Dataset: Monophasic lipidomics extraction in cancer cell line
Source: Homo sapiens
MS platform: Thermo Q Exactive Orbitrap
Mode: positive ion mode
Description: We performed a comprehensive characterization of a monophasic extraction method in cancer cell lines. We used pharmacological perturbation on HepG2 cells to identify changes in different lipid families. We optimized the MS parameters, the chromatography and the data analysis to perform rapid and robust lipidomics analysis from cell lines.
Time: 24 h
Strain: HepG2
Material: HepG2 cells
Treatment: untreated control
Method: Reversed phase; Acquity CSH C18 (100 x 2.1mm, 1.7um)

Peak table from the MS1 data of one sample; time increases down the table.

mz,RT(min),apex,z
874.8995,14.29,3.5e6,-
849.8411,14.29,3.4e6,-
874.6461,14.29,2.0e6,1
900.9198,14.29,1.5e6,-
1002.8460,14.29,1.1e6,1
971.8238,14.29,8.3e5,-
601.5193,14.31,2.7e6,1
640.6031,14.32,5.5e6,1
895.7140,14.32,3.7e6,1
991.9226,14.32,3.0e6,1
386.3778,14.32,1.2e6,1
901.5182,14.32,5.8e5,-
872.8456,14.32,5.6e5,-
938.8140,14.34,4.4e6,1
391.2841,14.34,2.9e6,-
964.8287,14.34,2.4e6,1
921.7267,14.34,2.3e6,1
692.6325,14.34,1.4e6,1
956.8592,14.34,1.3e6,1
943.8523,14.34,1.1e6,-
886.8562,14.34,7.1e5,1
794.7226,14.34,4.6e5,-
355.2880,14.34,3.5e5,-
338.3414,14.34,2.9e5,-
880.8308,14.36,1.9e6,1
367.3358,14.36,1.0e6,1
1053.9280,14.36,7.1e5,1
1079.9424,14.36,6.3e5,-
815.7126,14.36,4.3e5,1
666.6188,14.37,4.5e6,1
860.8427,14.37,1.2e6,1
883.7688,14.37,9.2e5,-
982.8739,14.37,6.8e5,1
835.7529,14.37,5.8e5,-
1008.8909,14.37,5.1e5,1
834.8310,14.37,4.3e5,-
1034.9110,14.37,4.1e5,-
981.7861,14.37,3.8e5,-
627.5355,14.37,3.6e5,-
1028.8647,14.37,3.4e5,-
